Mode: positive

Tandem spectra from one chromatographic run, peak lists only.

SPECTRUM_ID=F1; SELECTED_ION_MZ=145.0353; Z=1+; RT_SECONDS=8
#Ion m/z	I(rel)
84.9599	1000
122.0193	487
102.9703	251
120.9809	127
121.9662	117
99.0441	64

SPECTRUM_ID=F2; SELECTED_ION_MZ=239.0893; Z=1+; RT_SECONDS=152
#Ion m/z	I(rel)
239.0896	1000
89.0599	634
133.0863	103
84.0810	68
97.9918	60

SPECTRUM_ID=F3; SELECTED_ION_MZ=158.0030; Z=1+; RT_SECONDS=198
#Ion m/z	I(rel)
125.0026	1000
97.0077	441
106.9921	385
128.9509	238
55.9349	219
146.9615	163
135.9454	96
153.9564	84
78.9972	70
125.9614	68
72.0811	66
88.9685	53
73.0845	52
56.9654	50

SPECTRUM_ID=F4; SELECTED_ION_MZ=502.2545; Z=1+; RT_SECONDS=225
#Ion m/z	I(rel)
333.1808	1000
209.1049	834
345.1447	472
194.0812	260
210.1126	242
162.1124	196
334.1839	131
301.1534	92
348.1320	84
273.1602	73
346.1499	62
180.1020	58
148.0756	58
86.0968	57

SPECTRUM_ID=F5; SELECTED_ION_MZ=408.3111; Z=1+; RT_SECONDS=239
#Ion m/z	I(rel)
408.3147	1000
390.3021	422
355.2639	339
159.1169	221
95.0855	183
147.1174	175
145.1018	173
337.2521	148
372.2931	148
107.0859	144
105.0700	129
133.1016	91
373.2772	85
161.1327	82

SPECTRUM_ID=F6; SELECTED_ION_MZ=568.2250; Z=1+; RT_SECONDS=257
#Ion m/z	I(rel)
527.1990	1000
411.2214	897
429.2312	579
447.2419	487
393.2103	373
545.2087	230
509.1874	163
528.2031	120
448.2471	115
412.2239	109
465.2543	81
430.2345	79
491.1800	63

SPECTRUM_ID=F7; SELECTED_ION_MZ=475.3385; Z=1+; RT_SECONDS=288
#Ion m/z	I(rel)
475.3409	1000
149.0966	47
107.0857	45
69.0702	42
109.1015	40
412.4071	34
95.0856	29
242.2644	28
126.0214	27
133.1007	26

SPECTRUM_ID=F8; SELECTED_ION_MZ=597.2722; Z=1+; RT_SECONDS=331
#Ion m/z	I(rel)
162.1127	1000
180.1019	443
311.1388	398
126.0223	361
297.1234	356
462.2688	244
597.2710	219
464.2798	213
463.2735	100
163.1161	96
338.2572	74
295.8781	65
339.2700	63
181.1060	60

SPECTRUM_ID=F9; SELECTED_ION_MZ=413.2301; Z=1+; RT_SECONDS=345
#Ion m/z	I(rel)
187.1487	1000
205.1591	639
145.1013	531
135.0805	502
95.0859	464
159.1178	461
119.0853	438
109.1014	323
161.1333	308
147.1181	304
73.9199	302
105.0701	301

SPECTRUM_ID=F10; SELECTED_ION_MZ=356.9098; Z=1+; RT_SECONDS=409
#Ion m/z	I(rel)
90.9767	1000
220.9350	627
288.9222	243

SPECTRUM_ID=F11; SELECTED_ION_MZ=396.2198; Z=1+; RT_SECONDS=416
#Ion m/z	I(rel)
337.1827	1000
355.1940	602
335.1673	254
169.0262	162
113.0001	154
338.1867	84
356.1976	65
333.1516	61
378.2096	53
336.1803	53

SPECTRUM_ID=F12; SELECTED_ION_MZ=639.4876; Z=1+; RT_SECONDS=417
#Ion m/z	I(rel)
339.2214	1000
357.2319	837
321.2102	408
639.4893	153
340.2245	90
358.2354	81
375.2427	66

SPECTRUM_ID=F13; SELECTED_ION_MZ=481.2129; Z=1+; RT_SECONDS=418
#Ion m/z	I(rel)
345.2386	1000
346.2420	136

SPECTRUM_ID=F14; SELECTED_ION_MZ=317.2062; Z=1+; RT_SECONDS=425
#Ion m/z	I(rel)
317.2067	1000
62.9822	508
270.9093	53
81.0704	43
252.8954	42
273.8942	35
62.9327	32
108.8683	30
57.0709	24

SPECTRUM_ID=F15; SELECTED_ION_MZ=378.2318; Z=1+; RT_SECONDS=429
#Ion m/z	I(rel)
355.2164	1000
337.2055	420
356.2211	141
373.2274	134
343.2231	101
80.9482	46
90.9767	41

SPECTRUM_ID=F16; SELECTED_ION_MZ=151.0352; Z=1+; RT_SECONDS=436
#Ion m/z	I(rel)
88.0044	1000
97.0097	689
87.0042	339
111.0204	222
115.9642	214
128.0193	192
133.9749	125
138.9803	125
100.0244	112
113.9640	107
131.9745	91
105.0034	53
106.0149	48
59.0735	45

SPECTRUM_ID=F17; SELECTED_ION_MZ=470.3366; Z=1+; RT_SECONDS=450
#Ion m/z	I(rel)
470.3374	1000
321.2764	596
322.2808	66
213.0885	40

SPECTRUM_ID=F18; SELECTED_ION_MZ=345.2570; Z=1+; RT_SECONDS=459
#Ion m/z	I(rel)
57.0704	1000
156.1384	680
90.9767	465
100.0757	99
129.9876	78
289.8112	59
58.9698	48

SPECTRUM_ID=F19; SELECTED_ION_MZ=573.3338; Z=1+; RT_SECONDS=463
#Ion m/z	I(rel)
573.3337	1000
301.0824	175
205.0576	65
158.0251	59
242.0459	54
267.0955	44
120.9662	41
195.0513	33
326.3710	31
164.0094	30
549.9225	28
138.0527	28
96.8595	28
124.0083	28

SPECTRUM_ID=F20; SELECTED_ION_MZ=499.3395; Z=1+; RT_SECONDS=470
#Ion m/z	I(rel)
499.3366	1000
90.9767	197
158.9642	131
226.9523	122
484.2998	24
481.3261	20
372.2150	15
477.8392	14
331.1754	12
82.9951	10
60.0419	9
51.9909	9

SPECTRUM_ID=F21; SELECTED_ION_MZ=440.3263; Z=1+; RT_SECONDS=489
#Ion m/z	I(rel)
440.3266	1000
90.9767	207
158.0343	126
158.9645	50
57.0705	38
305.2831	33
233.9105	26
425.3114	23
68.9252	20
147.8679	20

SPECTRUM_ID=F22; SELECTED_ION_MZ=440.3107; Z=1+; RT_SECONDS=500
#Ion m/z	I(rel)
440.3116	1000
373.2331	468
119.0080	345
90.9768	209
158.9648	32
226.9517	31
80.9484	28
163.9198	27
86.0299	21

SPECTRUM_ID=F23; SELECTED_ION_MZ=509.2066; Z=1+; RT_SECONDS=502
#Ion m/z	I(rel)
373.2332	1000
119.0081	515
104.9926	150
90.9768	90
440.3129	65
190.0019	51
374.2375	50
270.3268	41

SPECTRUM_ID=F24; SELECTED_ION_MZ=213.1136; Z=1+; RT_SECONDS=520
#Ion m/z	I(rel)
213.1138	1000
88.0759	234
149.9408	31
91.0538	28
115.1309	26

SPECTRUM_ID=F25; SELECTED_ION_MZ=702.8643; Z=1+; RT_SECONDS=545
#Ion m/z	I(rel)
226.9516	1000
184.0737	708
158.9643	625
90.9767	504
581.2631	71
475.8552	70
529.8189	65
360.7274	64
62.0022	55

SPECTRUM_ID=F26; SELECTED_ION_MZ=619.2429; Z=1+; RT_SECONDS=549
#Ion m/z	I(rel)
415.2800	1000
104.9923	434
416.2828	188
186.1931	54
352.0458	51
90.9767	47
107.9487	45
387.0149	44
75.9477	41

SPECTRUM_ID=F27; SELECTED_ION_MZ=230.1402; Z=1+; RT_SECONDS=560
#Ion m/z	I(rel)
230.1403	1000
165.9628	412
121.9728	316
184.8892	297
148.0871	210
118.9492	162
120.9650	154
136.9599	73
119.9572	71
143.9814	54
187.8300	44

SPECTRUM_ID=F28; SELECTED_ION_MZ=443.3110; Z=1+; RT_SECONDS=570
#Ion m/z	I(rel)
443.3106	1000
104.9925	732
133.0236	727
107.9670	280
90.9766	80
394.9514	69
202.9187	58
237.9663	57
116.0040	52
114.0971	51
